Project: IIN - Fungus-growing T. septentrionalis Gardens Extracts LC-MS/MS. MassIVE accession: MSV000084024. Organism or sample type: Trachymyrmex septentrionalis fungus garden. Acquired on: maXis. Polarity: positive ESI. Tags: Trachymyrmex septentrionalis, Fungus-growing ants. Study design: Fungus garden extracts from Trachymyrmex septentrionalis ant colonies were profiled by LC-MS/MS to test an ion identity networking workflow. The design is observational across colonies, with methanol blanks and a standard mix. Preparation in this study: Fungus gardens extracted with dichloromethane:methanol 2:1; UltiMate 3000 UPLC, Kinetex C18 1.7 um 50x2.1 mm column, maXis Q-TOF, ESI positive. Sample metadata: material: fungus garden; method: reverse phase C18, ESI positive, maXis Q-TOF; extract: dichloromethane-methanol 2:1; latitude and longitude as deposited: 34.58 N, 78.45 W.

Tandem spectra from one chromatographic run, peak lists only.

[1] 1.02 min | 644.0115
very strong [over 50%]: 644.014
medium [5 to 20%]: 386.771	402.787	444.859	476.012	476.968	538.014	540.989	582.009	599.941	602.039	603.984	604.045
weak [up to 5%]: 227.978	395.959	406.724	461.948	501.737	563.895	580.640	581.923	640.683

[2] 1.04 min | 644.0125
very strong [over 50%]: 644.014
strong [20 to 50%]: 602.017
medium [5 to 20%]: 150.107	252.931	274.934	333.912	365.388	373.959	387.826	411.657	430.798	450.753	459.957	477.990	491.212	518.020	519.998	562.190	563.012	566.580	580.002	582.031	584.024	599.955	600.963	601.932	619.973	640.988

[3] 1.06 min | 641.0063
very strong [over 50%]: 602.012
medium [5 to 20%]: 324.775	374.929	430.970	444.876	518.010	539.839	539.999	552.803	562.005	582.012	582.067	598.592	601.942	602.105	603.013	608.642	631.017
weak [up to 5%]: 608.728

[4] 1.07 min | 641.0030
very strong [over 50%]: 602.014
strong [20 to 50%]: 268.989	393.974	519.988	543.884	554.849	558.659	582.015	603.013	641.007
medium [5 to 20%]: 248.982	310.987	334.889	388.996	417.957	474.171	488.780	513.705	533.077	538.028	539.974	548.189	594.904	599.953	602.614	632.964

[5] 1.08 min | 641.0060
very strong [over 50%]: 602.021
strong [20 to 50%]: 603.033	641.008
medium [5 to 20%]: 187.969	393.973	455.080	455.879	456.400	475.058	477.988	539.999	582.047	594.249	601.966	602.134	602.252	622.044
weak [up to 5%]: 453.083

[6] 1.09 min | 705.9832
very strong [over 50%]: 602.029	644.011	705.985
strong [20 to 50%]: 627.900
medium [5 to 20%]: 234.898	262.972	393.979	476.754	477.021	518.014	527.091	553.968	574.701	582.013	582.051	601.860	603.006	603.116	604.035	617.946	619.908	622.053	643.961	645.028	646.465	679.998	685.981	695.891

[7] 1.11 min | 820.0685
very strong [over 50%]: 199.050
medium [5 to 20%]: 197.088	200.024	200.053	201.040	333.940	491.034	602.038	641.936	689.947	729.955
weak [up to 5%]: 196.940	380.217	417.803	558.705	622.034	662.011	709.183

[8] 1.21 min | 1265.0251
very strong [over 50%]: 644.014
medium [5 to 20%]: 143.050	548.848	565.317	591.058	606.693	622.029	643.912	644.992	645.028	646.013	857.377	892.739	1103.547
weak [up to 5%]: 514.967	584.684	645.971	972.876	1022.560	1062.501	1097.874

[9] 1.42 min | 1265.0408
very strong [over 50%]: 644.018
medium [5 to 20%]: 215.111	249.156	295.139	466.749	528.784	644.152	644.192	645.013	934.734	974.692	1079.796	1081.339	1131.467
weak [up to 5%]: 977.007

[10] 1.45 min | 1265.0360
very strong [over 50%]: 644.009
strong [20 to 50%]: 645.000
medium [5 to 20%]: 174.190	375.784	501.986	585.913	616.812	622.008	643.828	646.006	646.660	810.816	969.844	1230.996	1262.038
weak [up to 5%]: 580.027	659.875	911.442

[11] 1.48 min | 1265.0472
very strong [over 50%]: 644.018
strong [20 to 50%]: 645.015
medium [5 to 20%]: 140.976	485.828	545.824	547.086	595.580	639.033	645.995	659.708	797.864	812.123	856.149	914.759	945.545	981.468	1056.443
weak [up to 5%]: 289.924	645.926

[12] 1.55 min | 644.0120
very strong [over 50%]: 644.012
strong [20 to 50%]: 602.019
medium [5 to 20%]: 186.996	254.932	339.231	385.997	457.979	465.757	477.078	489.872	519.994	522.803	538.026	539.852	547.145	582.025	604.038	616.161	638.006	639.971	640.999
weak [up to 5%]: 268.912	322.866	602.829	603.025

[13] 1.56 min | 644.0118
very strong [over 50%]: 644.006
strong [20 to 50%]: 602.016
medium [5 to 20%]: 199.983	241.943	271.975	290.932	291.942	320.995	339.968	343.878	354.956	412.970	424.841	433.985	457.994	514.869	517.997	539.996	541.341	575.964	582.016	599.957	602.962	603.037	604.027	604.687	617.975	639.976

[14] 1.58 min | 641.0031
very strong [over 50%]: 602.023
medium [5 to 20%]: 230.982	310.005	312.888	341.248	368.903	393.940	404.969	456.684	527.101	530.868	562.005	601.941	603.025	630.987	631.031	641.004
weak [up to 5%]: 497.710	538.010	637.980

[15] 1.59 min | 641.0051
very strong [over 50%]: 602.019
medium [5 to 20%]: 304.900	309.957	320.988	329.881	384.994	446.862	478.974	538.008	540.012	564.585	603.031
weak [up to 5%]: 280.980	455.993	457.807	515.033	522.548	542.014	579.622	601.947	619.985

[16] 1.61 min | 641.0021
very strong [over 50%]: 602.027
medium [5 to 20%]: 269.938	395.020	398.007	398.175	458.779	477.927	520.106	540.004	561.996	579.994	582.021	602.211	603.041	640.995
weak [up to 5%]: 328.991	415.912	586.982	617.963

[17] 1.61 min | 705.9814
very strong [over 50%]: 644.012	705.985
strong [20 to 50%]: 602.026	685.975
medium [5 to 20%]: 156.984	302.304	325.232	394.937	529.964	533.019	539.964	540.742	541.993	543.297	573.674	582.000	602.121	603.012	619.941	637.981	645.011	646.023	659.964	679.989
weak [up to 5%]: 289.942	473.760	563.298	577.950

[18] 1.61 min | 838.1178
very strong [over 50%]: 217.099	622.030
strong [20 to 50%]: 623.041	644.021
medium [5 to 20%]: 144.076	212.980	219.011	478.986	518.867	540.011	558.018	564.801	584.943	602.021	606.379	610.579	616.067	621.930	624.021	644.155	704.874	705.988	787.056

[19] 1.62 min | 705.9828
very strong [over 50%]: 644.013	705.976
strong [20 to 50%]: 602.025	659.971	685.987
medium [5 to 20%]: 247.986	368.938	381.992	419.285	434.806	455.972	460.989	493.921	538.017	564.069	575.960	582.413	596.969	597.991	602.086	603.012	603.067	617.975	619.966	622.036	665.948	689.013	704.021

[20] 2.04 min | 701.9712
very strong [over 50%]: 644.014
strong [20 to 50%]: 602.025
medium [5 to 20%]: 248.983	331.185	373.958	447.203	482.224	538.027	540.012	548.728	557.946	562.009	578.841	601.960	622.018	622.998	637.800	643.945	645.000	680.011	685.964	696.948
weak [up to 5%]: 476.836	506.716	645.625	649.286

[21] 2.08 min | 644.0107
very strong [over 50%]: 602.024	644.015
medium [5 to 20%]: 175.968	246.872	254.925	318.995	333.213	374.949	393.968	453.998	459.975	478.004	479.992	481.131	501.991	517.981	526.971	538.012	542.014	562.010	582.004	598.083	599.981	602.091	603.024	603.095	606.327	619.980

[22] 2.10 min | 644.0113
very strong [over 50%]: 602.019	644.011
medium [5 to 20%]: 245.941	389.818	410.165	413.971	418.871	452.966	455.991	458.991	460.864	499.998	517.998	520.996	540.033	595.620	603.049	618.954	619.964	637.947	639.975	641.003
weak [up to 5%]: 352.942	454.987	466.021	507.234	583.009	637.991

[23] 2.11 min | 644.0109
very strong [over 50%]: 602.018	644.001
medium [5 to 20%]: 130.822	246.883	455.914	476.896	477.990	513.621	518.053	522.771	529.058	540.017	562.018	575.941	582.016	582.056	586.722	601.911	603.005	603.041	604.028	637.961	640.019	640.979	642.001
weak [up to 5%]: 517.997	567.090	617.955

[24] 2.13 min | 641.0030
very strong [over 50%]: 602.026
strong [20 to 50%]: 518.010
medium [5 to 20%]: 204.978	253.104	270.972	290.982	295.190	304.054	320.984	352.934	441.852	479.050	485.840	501.991	520.995	540.003	540.971	541.030	565.146	582.009	601.932	602.084	603.014	606.519	623.984	630.997	637.983	639.002

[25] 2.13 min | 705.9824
very strong [over 50%]: 602.019	705.988
strong [20 to 50%]: 644.009
medium [5 to 20%]: 333.945	342.403	357.241	476.756	483.929	487.066	491.146	517.998	566.519	573.768	581.921	582.018	602.070	603.001	603.038	619.983	622.046	643.940	644.672	645.023	660.984	679.045	685.999	686.970
weak [up to 5%]: 645.999

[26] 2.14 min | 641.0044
very strong [over 50%]: 602.029
strong [20 to 50%]: 603.022
medium [5 to 20%]: 199.105	264.899	309.985	314.038	320.003	331.953	415.993	421.157	452.778	513.250	520.802	540.004	541.889	564.720	582.013	582.043	601.570	601.955	602.953	622.943	637.981
weak [up to 5%]: 379.033	433.988	602.894	622.026	625.035

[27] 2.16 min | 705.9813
very strong [over 50%]: 602.018	644.009	705.982
medium [5 to 20%]: 220.927	232.007	289.917	311.951	322.757	358.939	393.966	395.030	431.910	438.772	483.787	510.716	533.124	540.025	582.034	595.944	601.784	602.989	603.028	604.022	639.996	645.033	659.965	661.963	685.968

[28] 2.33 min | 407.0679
very strong [over 50%]: 215.027
strong [20 to 50%]: 217.027
medium [5 to 20%]: 216.031	342.250
weak [up to 5%]: 205.029	250.934	295.201	302.852	339.226

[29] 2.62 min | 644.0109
very strong [over 50%]: 602.024
strong [20 to 50%]: 603.030	644.010
medium [5 to 20%]: 228.983	248.974	268.925	270.006	315.964	322.930	348.696	393.036	432.965	475.829	497.987	499.988	512.238	518.000	537.084	540.008	543.005	582.009	583.042	619.955	620.978	622.025	638.005

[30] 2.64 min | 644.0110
very strong [over 50%]: 602.020	644.008
strong [20 to 50%]: 582.013	639.966
medium [5 to 20%]: 249.926	256.859	290.987	336.949	344.023	368.829	413.972	414.273	427.131	440.704	455.981	466.907	472.845	479.986	502.918	518.001	519.991	540.016	553.956	577.935	603.019	604.008	630.986	638.941

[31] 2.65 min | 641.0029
very strong [over 50%]: 602.017
strong [20 to 50%]: 603.022
medium [5 to 20%]: 204.970	254.087	310.979	329.997	352.954	430.523	441.187	442.890	455.978	478.228	489.132	500.795	518.006	538.140	538.285	540.014	542.005	562.009	563.004	582.017	602.193	602.269	604.018	619.949	619.978	630.953

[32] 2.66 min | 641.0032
very strong [over 50%]: 602.021	641.007
strong [20 to 50%]: 582.015
medium [5 to 20%]: 212.091	213.094	327.149	413.770	413.987	438.945	480.984	517.998	538.931	540.001	583.008	601.917	602.107	603.026	635.967	638.025
weak [up to 5%]: 310.142	433.338	481.990	521.984	539.934	601.965	602.524	617.352	625.275

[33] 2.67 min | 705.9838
very strong [over 50%]: 644.008	705.982
strong [20 to 50%]: 602.020
medium [5 to 20%]: 128.953	344.970	347.086	352.015	352.865	356.364	366.918	428.206	495.009	516.817	518.016	523.430	535.977	561.999	581.925	581.991	602.597	603.027	619.996	622.008	622.043	626.679	627.150	639.980	645.016

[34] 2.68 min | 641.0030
very strong [over 50%]: 602.022
medium [5 to 20%]: 206.936	238.919	270.945	298.139	300.972	349.169	368.839	407.009	446.016	456.994	480.027	512.176	515.856	518.025	539.990	602.091	602.226	603.028	603.627	641.010
weak [up to 5%]: 313.139	351.958	538.010	542.028	583.017	622.006	622.034

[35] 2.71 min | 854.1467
very strong [over 50%]: 644.009
strong [20 to 50%]: 645.010
medium [5 to 20%]: 175.129	189.054	233.074	260.004	296.976	404.857	435.897	446.880	451.920	489.438	508.789	514.923	535.808	540.007	564.685	575.386	597.985	602.108	622.035	649.728	704.948	705.980	706.982	713.900	723.119	815.884

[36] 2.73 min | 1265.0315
very strong [over 50%]: 644.017
medium [5 to 20%]: 175.031	562.046	587.685	588.445	620.070	643.885	643.952	645.015	646.022	712.229	784.727	934.497	972.615	1054.144
weak [up to 5%]: 566.695	643.817	644.083	772.669

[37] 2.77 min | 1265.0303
very strong [over 50%]: 644.010
medium [5 to 20%]: 158.931	366.848	410.212	456.912	480.974	526.858	568.757	568.996	644.208	645.025	847.321	871.103	932.548	1014.630	1066.872
weak [up to 5%]: 699.562	886.676	954.604	956.675	1141.468	1151.818	1212.982

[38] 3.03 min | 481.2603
very strong [over 50%]: 481.260
medium [5 to 20%]: 181.081	220.863	225.047	251.019	294.735	350.990	365.212	466.059
weak [up to 5%]: 445.872

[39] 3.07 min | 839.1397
very strong [over 50%]: 218.115
medium [5 to 20%]: 214.932	218.082	284.914	433.975	448.488	507.306	549.975	557.067	567.270	579.146	595.924	611.710	622.789	625.243	644.007	660.700	715.919	770.846	783.025	784.776	801.958	812.356
weak [up to 5%]: 580.844	684.917	695.912

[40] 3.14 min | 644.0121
very strong [over 50%]: 602.019	644.011
medium [5 to 20%]: 120.042	245.978	248.913	270.970	286.919	288.956	290.922	316.935	329.993	330.143	340.004	351.960	352.964	502.008	517.995	521.010	538.021	598.970	599.959	604.016	608.176	619.965	622.030	622.060	637.980	639.895

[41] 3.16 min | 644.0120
very strong [over 50%]: 602.021	644.010
strong [20 to 50%]: 538.017	540.001
medium [5 to 20%]: 135.013	167.963	254.912	290.012	314.955	337.105	337.141	351.931	355.882	364.143	374.840	413.947	415.967	428.852	455.976	499.981	519.004	542.022	582.080	594.683	604.039	622.054	637.973	639.963

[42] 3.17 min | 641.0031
very strong [over 50%]: 602.022
strong [20 to 50%]: 603.040	640.998
medium [5 to 20%]: 290.982	300.991	453.998	484.193	492.179	518.005	592.948	620.961
weak [up to 5%]: 295.015	388.980	414.706	442.780	443.796	457.163	479.980	540.019	558.781	562.514	563.014	569.044	578.252	601.903	619.964	622.035	637.981

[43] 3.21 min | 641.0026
very strong [over 50%]: 602.023
medium [5 to 20%]: 308.982	371.972	372.761	374.868	395.975	431.479	444.988	467.019	474.990	539.943	541.996	582.026	603.019	609.264	640.998
weak [up to 5%]: 269.997	282.294	292.133	295.006	312.926	330.178	505.025	518.005	530.944	594.022	618.057	622.973

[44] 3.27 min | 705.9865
very strong [over 50%]: 644.011
strong [20 to 50%]: 602.026	705.987
medium [5 to 20%]: 411.034	464.018	487.940	492.142	500.180	535.339	539.990	558.990	569.953	603.010	604.878	610.890	615.824	622.041	640.994	645.001	645.996	646.030	685.980	703.993
weak [up to 5%]: 513.020	697.972

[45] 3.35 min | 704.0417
very strong [over 50%]: 644.013
strong [20 to 50%]: 645.024
medium [5 to 20%]: 249.108	350.907	379.942	430.924	438.880	471.931	489.952	525.021	555.940	572.876	602.011	603.009	614.814	639.967	642.241	658.423	659.945	668.833	671.242	685.921	697.990

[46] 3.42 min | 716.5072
very strong [over 50%]: 602.029
strong [20 to 50%]: 603.027	679.972	697.989
medium [5 to 20%]: 96.055	216.121	270.817	281.127	285.908	339.034	372.086	404.031	415.971	432.291	508.793	519.989	539.332	539.981	540.328	542.013	602.298	622.021	622.065	623.368	641.997	680.320	680.980	713.442

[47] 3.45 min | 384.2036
very strong [over 50%]: 384.202
strong [20 to 50%]: 359.187
medium [5 to 20%]: 177.105	183.055	227.989	235.101	257.994	266.165	278.936	298.918	313.208	359.243	364.066	381.187	382.309

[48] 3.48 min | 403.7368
very strong [over 50%]: 133.085	240.111
strong [20 to 50%]: 125.056	131.065	174.053	177.120	189.045	221.138	239.121	249.114	250.958	341.242	359.188
medium [5 to 20%]: 129.087	172.138	176.064	242.883	251.083	266.954	277.090	283.174	284.139	305.903	311.100	321.125	322.033	352.027	365.150

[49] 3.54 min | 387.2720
very strong [over 50%]: 205.131
strong [20 to 50%]: 178.119
medium [5 to 20%]: 179.120	206.135
weak [up to 5%]: 175.979

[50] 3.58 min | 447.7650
very strong [over 50%]: 102.069	133.081	144.077	175.063	177.106	203.134	215.057	217.107	251.042	267.019	269.133	274.943	277.106	300.984	310.192	323.049	328.166	338.014	352.065	353.043	359.261	360.252	363.241	385.087	404.205	419.217	425.730	426.224

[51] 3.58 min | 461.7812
very strong [over 50%]: 144.080	167.005	177.110	186.919	207.056	233.063	269.009	290.139	299.054	308.152	392.690	428.242	436.723
strong [20 to 50%]: 267.089	313.212
